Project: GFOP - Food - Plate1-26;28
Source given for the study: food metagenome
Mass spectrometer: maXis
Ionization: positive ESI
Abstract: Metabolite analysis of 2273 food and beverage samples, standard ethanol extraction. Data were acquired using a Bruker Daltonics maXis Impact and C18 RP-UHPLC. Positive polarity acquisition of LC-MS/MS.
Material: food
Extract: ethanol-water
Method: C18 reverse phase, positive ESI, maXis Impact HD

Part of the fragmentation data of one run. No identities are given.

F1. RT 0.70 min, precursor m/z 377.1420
'147.0435','16'
'169.0252','4'
'177.0096','3'
'279.0768','9'
'377.1421','100'

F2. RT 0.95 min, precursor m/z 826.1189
'146.0581','1'
'188.0702','23'
'189.0719','3'
'203.0503','2'
'205.0965','11'
'206.0967','1'
'540.0048','2'
'622.0284','100'
'623.0307','14'
'624.0338','2'

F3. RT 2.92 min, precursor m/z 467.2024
'115.0383','13'
'145.0486','14'
'148.0745','40'
'160.0748','100'
'161.0770','14'
'172.0730','7'
'177.0566','7'
'191.1175','10'
'202.0870','8'
'467.1993','16'

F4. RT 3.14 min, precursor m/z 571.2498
'127.0385','6'
'145.0279','10'
'145.0471','4'
'177.0541','100'
'178.0566','9'
'179.0589','2'
'187.0574','2'
'248.1284','4'
'265.1539','14'
'571.2486','16'

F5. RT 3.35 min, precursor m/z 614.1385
'325.0727','17'
'457.1195','17'
'479.0948','28'
'497.1023','39'
'509.1059','22'
'527.1138','31'
'563.1171','21'
'581.1337','31'
'599.1362','100'
'600.1357','19'

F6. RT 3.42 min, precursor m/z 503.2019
'146.0598','12'
'148.0760','29'
'151.0384','100'
'152.0431','10'
'160.0751','63'
'191.1181','12'
'295.0788','6'
'310.1072','36'
'311.1085','6'
'503.2036','17'

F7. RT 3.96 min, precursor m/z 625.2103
'393.9702','3'
'445.1475','3'
'463.1572','3'
'475.9922','3'
'477.9895','5'
'540.0058','11'
'558.0159','5'
'622.0286','100'
'623.0310','23'
'625.2104','4'

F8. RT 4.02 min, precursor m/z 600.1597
'153.0169','30'
'273.0745','100'
'274.0777','13'
'288.0631','9'
'295.0569','10'
'329.0325','10'
'331.1009','35'
'347.0477','11'
'365.0542','11'
'457.1032','11'

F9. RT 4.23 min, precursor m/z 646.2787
'127.0379','86'
'145.0490','25'
'177.1268','32'
'213.0390','18'
'231.0489','27'
'235.1686','100'
'236.1724','15'
'253.1791','21'
'291.0697','20'
'375.0933','16'

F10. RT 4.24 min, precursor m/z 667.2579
'85.0292','4'
'127.0383','6'
'129.0535','4'
'145.0492','2'
'153.0177','30'
'171.0289','3'
'231.0496','3'
'273.0753','100'
'274.0786','17'
'667.2574','4'

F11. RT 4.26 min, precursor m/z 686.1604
'273.0756','20'
'295.0561','100'
'296.0624','11'
'313.0950','7'
'355.1006','9'
'373.1110','17'
'417.0980','32'
'525.1224','9'
'603.1644','11'
'645.1812','20'

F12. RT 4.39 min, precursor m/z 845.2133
'109.0279','21'
'127.0383','52'
'145.0484','19'
'193.0491','40'
'203.0331','100'
'204.0364','12'
'253.0701','15'
'271.0803','20'
'311.0545','16'
'491.1194','9'
